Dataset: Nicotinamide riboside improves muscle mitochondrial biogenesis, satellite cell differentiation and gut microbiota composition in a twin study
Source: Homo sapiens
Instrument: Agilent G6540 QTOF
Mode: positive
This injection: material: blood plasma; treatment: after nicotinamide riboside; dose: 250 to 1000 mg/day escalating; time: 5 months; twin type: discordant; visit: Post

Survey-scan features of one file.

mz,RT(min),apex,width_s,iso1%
169.097,6.06,3.8e2,4,-
702.537,6.06,3.8e2,15,-
130.159,6.07,2.1e3,35,-
309.228,6.07,6.2e2,11,-
139.123,6.08,1.0e3,42,-
203.113,6.08,6.5e2,9,-
584.473,6.08,5.8e2,9,-
333.299,6.08,4.6e2,16,-
251.185,6.08,4.5e2,9,-
469.391,6.09,6.7e2,11,-
416.146,6.09,6.2e2,10,-
196.126,6.09,5.3e2,15,-
141.066,6.09,4.9e2,8,-
378.322,6.09,4.2e2,9,-
145.983,6.09,3.9e2,5,-
176.101,6.10,7.0e2,4,-
169.060,6.10,4.7e2,10,-
216.969,6.10,4.6e2,9,-
308.295,6.11,8.9e2,32,-
237.168,6.11,8.2e2,8,-
707.491,6.11,5.2e2,27,-
413.265,6.11,4.8e2,9,-
213.196,6.11,4.2e2,4,-
295.214,6.12,7.8e2,9,-
145.169,6.12,6.6e2,2,-
167.014,6.12,5.6e2,11,-
193.143,6.13,8.6e2,10,-
679.510,6.13,3.9e2,33,-
198.158,6.14,9.7e2,6,-
199.131,6.14,8.4e2,12,-
658.508,6.14,6.2e2,6,-
226.181,6.14,5.3e2,7,-
409.370,6.14,4.4e2,48,-
336.320,6.15,7.3e2,9,-
289.295,6.15,5.2e2,10,-
453.396,6.15,4.6e2,27,-
708.505,6.15,4.5e2,10,-
150.113,6.16,8.8e2,9,-
152.037,6.16,8.2e2,2,-
540.446,6.16,8.1e2,31,-
436.341,6.16,7.4e2,11,-
340.349,6.16,3.9e2,7,-
384.347,6.17,8.6e2,21,34
122.054,6.18,8.1e2,13,-
88.039,6.18,4.4e2,2,-
377.325,6.19,4.9e2,10,-
628.496,6.19,4.7e2,18,-
663.454,6.20,1.3e3,18,57
152.117,6.20,5.9e2,8,-
182.962,6.20,5.6e2,6,-
351.330,6.20,4.4e2,11,-
197.129,6.20,4.1e2,8,-
210.160,6.21,6.9e2,11,-
156.113,6.21,4.5e2,20,-
227.175,6.22,8.4e2,4,-
257.223,6.22,6.3e2,5,-
145.099,6.22,4.0e2,7,-
256.173,6.23,5.3e2,11,-
114.066,6.23,4.7e2,12,-
223.989,6.24,7.2e2,8,-
173.078,6.24,4.8e2,14,-
675.676,6.24,4.0e2,6,-
162.116,6.25,7.2e2,9,-
322.283,6.25,4.5e2,4,-
300.203,6.25,3.9e2,12,-
162.076,6.26,1.0e3,2,-
149.023,6.26,6.1e2,13,-
203.062,6.26,6.0e2,8,-
209.139,6.26,5.5e2,12,-
114.091,6.26,3.9e2,9,-
571.459,6.27,5.0e2,31,-
266.222,6.27,4.8e2,17,-
513.416,6.28,4.3e2,10,-
309.985,6.29,7.2e2,7,-
192.043,6.29,5.2e2,4,-
151.048,6.30,2.2e3,3,-
478.036,6.30,2.1e3,4,40
264.119,6.30,1.9e3,2,-
184.145,6.30,1.9e3,8,-
369.047,6.30,1.8e3,4,-
809.525,6.30,9.0e2,4,62
609.194,6.30,6.1e2,3,-
477.162,6.31,2.1e3,3,-
159.149,6.31,2.1e3,3,-
492.126,6.31,1.9e3,2,40
152.032,6.31,1.9e3,3,-
488.131,6.31,1.6e3,2,-
514.109,6.31,1.5e3,3,-
331.092,6.31,1.4e3,4,-
499.143,6.31,1.2e3,3,-
346.056,6.31,1.1e3,4,-
510.113,6.31,1.0e3,2,-
230.120,6.31,6.9e2,4,-
578.102,6.31,6.7e2,2,-
196.146,6.31,6.1e2,5,-
359.091,6.32,1.5e3,4,-
212.145,6.32,7.7e2,20,-
178.109,6.32,5.3e2,7,-
643.271,6.32,4.9e2,5,-
378.324,6.32,4.7e2,13,-
145.985,6.33,6.8e2,12,-
416.148,6.33,5.4e2,10,-
356.078,6.34,4.2e2,12,-
435.322,6.36,8.2e2,6,-
377.973,6.36,5.7e2,2,-
644.497,6.36,4.0e2,26,-
89.060,6.36,3.9e2,11,-
451.051,6.37,7.0e2,2,-
173.091,6.37,5.6e2,3,-
336.320,6.37,5.1e2,7,-
170.129,6.37,4.7e2,7,-
223.153,6.37,4.2e2,14,-
428.383,6.38,5.5e2,7,-
242.222,6.38,5.2e2,9,-
227.175,6.39,7.1e2,8,-
280.094,6.39,6.3e2,4,-
322.285,6.39,5.0e2,21,-
493.087,6.40,7.3e2,5,-
600.471,6.40,5.2e2,5,-
487.946,6.41,1.1e3,6,-
708.506,6.41,5.4e2,5,-
184.071,6.41,4.7e2,4,-
377.327,6.41,4.6e2,12,-
824.073,6.42,1.8e3,3,37
162.078,6.42,6.5e2,4,-
116.034,6.42,5.9e2,3,-
1404.018,6.42,5.6e2,7,-
182.985,6.42,4.7e2,5,-
730.976,6.42,4.4e2,15,-
152.118,6.42,3.9e2,11,-
1059.511,6.42,3.8e2,6,-
1061.015,6.43,2.1e3,9,-
132.066,6.43,1.5e3,4,-
1405.016,6.43,1.1e3,8,136
428.337,6.43,7.5e2,13,-
229.200,6.43,6.1e2,10,-
336.326,6.43,6.0e2,7,-
1434.961,6.43,5.8e2,6,-
876.014,6.43,5.6e2,4,48
1064.991,6.43,5.6e2,6,80
247.094,6.43,5.4e2,6,-
675.674,6.43,4.4e2,9,-
317.083,6.43,4.3e2,7,-
1421.487,6.43,4.0e2,3,-
345.022,6.44,2.2e3,9,-
150.076,6.44,1.1e3,3,-
302.019,6.44,8.0e2,9,-
114.055,6.44,7.4e2,8,-
225.131,6.44,6.5e2,16,-
331.055,6.44,6.3e2,6,-
149.023,6.44,5.5e2,8,-
565.566,6.44,5.0e2,12,-
371.074,6.44,4.6e2,3,-
1422.995,6.44,4.5e2,7,-
1059.008,6.45,1.5e3,9,-
344.014,6.45,1.1e3,8,-
1091.952,6.45,9.0e2,7,104
1075.981,6.45,6.9e2,6,90
226.182,6.45,5.9e2,8,-
1060.514,6.45,4.2e2,6,-
1063.013,6.45,4.2e2,5,-
887.005,6.45,4.0e2,4,85
157.170,6.45,3.8e2,9,-
1383.033,6.46,2.1e3,6,119
1436.955,6.46,1.9e3,6,115
1036.029,6.46,1.7e3,7,-
690.022,6.46,1.6e3,6,-
222.113,6.46,9.7e2,34,-
1035.027,6.46,9.4e2,7,-
1435.958,6.46,9.1e2,7,-
1382.032,6.46,8.1e2,7,-
786.950,6.46,6.0e2,4,-
311.310,6.46,4.8e2,8,-
1410.994,6.46,4.6e2,4,-
235.093,6.46,4.4e2,5,-
693.527,6.46,4.2e2,6,-
1583.004,6.46,4.2e2,3,71
1049.014,6.46,4.0e2,5,-
208.132,6.46,3.8e2,4,-
1058.008,6.47,7.5e2,9,-
1408.025,6.47,6.6e2,8,-
1090.949,6.47,6.4e2,6,-
787.954,6.47,6.2e2,11,55
370.001,6.47,6.1e2,19,-
1421.992,6.47,5.0e2,7,-
72.080,6.47,4.7e2,5,-
703.514,6.47,4.4e2,7,85
1060.012,6.48,2.2e3,9,-
232.014,6.48,1.1e3,4,-
1062.016,6.48,8.3e2,9,-
303.027,6.48,6.7e2,7,-
109.076,6.49,9.8e2,7,-
226.158,6.49,8.5e2,11,-
789.994,6.49,4.1e2,9,-
713.001,6.50,1.1e3,7,-
273.041,6.50,6.5e2,5,-
381.985,6.50,6.1e2,19,-
146.082,6.50,4.9e2,8,-
234.013,6.50,4.2e2,9,-
275.039,6.50,4.1e2,4,-
1089.954,6.50,4.1e2,5,-
487.949,6.51,1.1e3,16,46
516.103,6.51,7.5e2,5,-
1081.991,6.51,7.3e2,12,-
229.197,6.51,6.9e2,6,-
1080.988,6.51,6.3e2,7,-
712.002,6.51,6.0e2,9,-
302.022,6.51,5.1e2,6,-
717.007,6.51,4.7e2,10,-
124.040,6.51,4.1e2,5,-
1428.000,6.51,4.0e2,10,116
367.003,6.52,5.8e2,4,-
736.989,6.53,8.8e2,13,56
735.984,6.53,8.7e2,16,-
584.471,6.53,5.8e2,35,-
729.971,6.53,4.4e2,13,-
266.223,6.53,4.2e2,14,-
351.330,6.53,3.8e2,17,-
114.091,6.53,3.8e2,9,-
493.062,6.54,1.4e3,2,-
494.069,6.54,1.1e3,3,-
1082.997,6.54,7.6e2,14,47
145.076,6.54,5.5e2,6,-
125.071,6.54,4.4e2,10,-
198.085,6.55,2.2e3,3,-
521.104,6.55,2.0e3,2,-
113.071,6.55,2.0e3,3,-
544.093,6.55,1.5e3,3,-
868.121,6.55,1.5e3,3,-
867.112,6.55,1.4e3,2,-
890.096,6.55,1.1e3,2,-
70.065,6.55,9.5e2,3,-
889.093,6.55,8.7e2,2,-
102.054,6.55,7.3e2,2,-
116.071,6.55,7.1e2,5,-
115.087,6.55,7.0e2,4,-
141.066,6.55,5.6e2,3,-
165.111,6.55,4.6e2,10,-
513.418,6.55,4.5e2,18,-
153.112,6.55,3.9e2,4,-
219.098,6.56,1.2e3,4,-
543.084,6.56,7.8e2,2,-
217.155,6.56,4.8e2,2,-
615.485,6.56,3.8e2,27,-
105.954,6.57,1.1e3,28,-
123.055,6.57,5.7e2,4,-
164.092,6.58,2.2e3,2,-
367.992,6.58,1.9e3,10,-
199.129,6.58,6.9e2,7,-
196.061,6.59,1.8e3,2,-
284.295,6.59,1.3e3,24,-
311.314,6.59,5.4e2,7,-
809.931,6.59,4.8e2,12,-
180.086,6.59,4.6e2,4,-
316.325,6.59,4.6e2,6,-
384.402,6.59,3.8e2,21,-
104.071,6.60,1.5e3,16,-
365.105,6.60,1.0e3,4,-
390.980,6.60,1.0e3,19,-
377.326,6.60,5.7e2,16,-
242.223,6.60,4.5e2,20,-
468.092,6.60,4.3e2,12,-
162.114,6.61,9.4e2,19,-
364.341,6.61,7.4e2,11,-
527.435,6.61,4.9e2,10,-
468.087,6.61,4.6e2,7,-
453.396,6.61,4.3e2,12,-
463.923,6.61,4.0e2,8,-
152.119,6.61,3.8e2,5,-
757.957,6.61,3.8e2,5,-
312.362,6.62,5.3e2,7,-
378.327,6.62,4.5e2,15,-
384.348,6.63,9.8e2,33,-
425.364,6.63,4.9e2,6,-
133.062,6.63,4.2e2,5,-
389.973,6.64,7.9e2,20,-
133.100,6.64,5.4e2,5,-
383.399,6.65,1.3e3,16,-
223.989,6.65,6.9e2,14,-
243.287,6.65,5.2e2,12,-
707.491,6.65,4.8e2,33,-
157.133,6.65,4.2e2,32,-
103.050,6.65,4.1e2,21,-
125.069,6.65,4.0e2,4,-
768.930,6.65,3.7e2,5,-
257.222,6.66,4.6e2,9,-
123.085,6.67,1.2e3,23,-
171.077,6.67,1.1e3,12,-
382.379,6.67,9.8e2,50,-
724.981,6.68,7.9e2,12,-
237.232,6.68,6.3e2,15,-
239.150,6.68,6.0e2,10,-
212.142,6.68,4.7e2,5,-
380.338,6.69,8.4e2,13,-
146.080,6.69,5.1e2,15,-
56.049,6.69,4.6e2,6,-
726.982,6.69,4.5e2,5,-
628.500,6.69,3.9e2,14,-
363.310,6.69,3.9e2,5,-
708.506,6.70,6.9e2,16,-
208.135,6.70,4.9e2,16,-
428.385,6.70,3.9e2,3,-
272.233,6.71,6.0e2,17,-
513.415,6.71,3.8e2,5,-
746.961,6.72,8.1e2,12,47
225.131,6.72,6.3e2,23,-
421.998,6.72,5.3e2,11,-
208.132,6.72,5.2e2,8,-
424.976,6.72,4.7e2,19,-
675.678,6.72,4.3e2,16,-
133.074,6.72,3.9e2,6,-
157.061,6.73,9.9e2,11,-
189.087,6.73,7.8e2,4,-
563.091,6.73,6.4e2,3,-
167.013,6.73,5.3e2,10,-
150.113,6.73,5.2e2,9,-
260.197,6.74,6.1e2,2,-
279.160,6.74,6.0e2,10,-
141.067,6.74,5.3e2,12,-
617.027,6.74,4.3e2,3,-
130.159,6.75,2.3e3,29,-
424.000,6.75,6.9e2,3,-
210.160,6.75,5.1e2,9,-
312.326,6.75,5.0e2,46,-
153.138,6.75,5.0e2,4,-
155.081,6.76,4.6e2,10,-
398.978,6.77,5.7e2,12,-
157.170,6.77,5.3e2,7,-
112.039,6.77,4.8e2,9,-
419.998,6.78,1.2e3,10,-
227.174,6.79,7.9e2,31,-
333.301,6.79,4.0e2,5,-
185.054,6.80,8.6e2,3,-
644.495,6.80,4.6e2,26,-
413.267,6.80,3.9e2,11,-
439.385,6.81,7.4e2,7,-
538.539,6.81,4.4e2,28,-
212.144,6.82,8.6e2,4,-
193.144,6.82,5.6e2,12,-
272.234,6.82,4.4e2,6,-
189.136,6.83,5.3e2,2,-
219.098,6.84,1.5e3,2,-
658.510,6.84,5.8e2,45,-
708.501,6.84,4.2e2,6,-
205.083,6.85,6.9e2,9,-
468.967,6.85,6.0e2,10,-
198.158,6.85,4.2e2,11,-
170.127,6.85,4.0e2,6,-
237.232,6.86,5.0e2,18,-
182.962,6.87,5.3e2,7,-
145.985,6.88,8.3e2,6,-
485.993,6.88,6.9e2,7,-
172.956,6.88,5.1e2,7,-
143.118,6.89,8.0e2,7,-
469.396,6.89,4.8e2,6,-
453.398,6.90,4.5e2,12,-
384.399,6.90,4.0e2,10,-
167.013,6.92,5.0e2,4,-
708.513,6.93,7.6e2,9,-
409.371,6.93,4.8e2,4,-
223.989,6.94,5.2e2,12,-
125.986,6.94,4.5e2,4,-
243.134,6.94,3.9e2,5,-
435.322,6.95,8.7e2,24,-
266.223,6.96,5.6e2,31,-
184.107,6.96,4.1e2,4,-
364.341,6.97,7.3e2,23,-
556.023,6.97,6.5e2,4,-
279.161,6.97,4.3e2,6,-
145.075,6.97,4.3e2,12,-
373.068,6.98,1.1e3,4,-
502.085,6.98,1.1e3,6,-
136.112,6.98,9.4e2,10,-
259.026,6.98,6.2e2,4,-
501.079,6.98,5.1e2,6,-
272.232,6.98,4.2e2,7,-
200.041,6.99,1.8e3,6,-
375.064,6.99,4.5e2,3,-
217.998,6.99,4.3e2,6,-
534.036,6.99,3.9e2,6,-
130.087,7.00,1.9e3,3,-
111.055,7.00,1.3e3,4,-
168.123,7.02,8.8e2,4,-
308.294,7.02,6.6e2,51,-
571.462,7.02,5.9e2,13,-
527.433,7.02,5.3e2,15,-
312.326,7.02,5.2e2,16,-
316.321,7.02,4.3e2,21,-
276.195,7.03,8.4e2,14,-
708.506,7.04,5.3e2,3,-
251.184,7.04,4.3e2,6,-
382.376,7.05,8.1e2,6,-
540.446,7.05,7.6e2,13,-
126.103,7.06,1.4e3,4,-
109.076,7.06,7.9e2,7,-
541.449,7.06,4.4e2,10,-
114.092,7.07,3.9e2,10,-
125.071,7.08,6.8e2,8,-
114.065,7.08,4.1e2,7,-
537.535,7.09,1.0e3,21,-
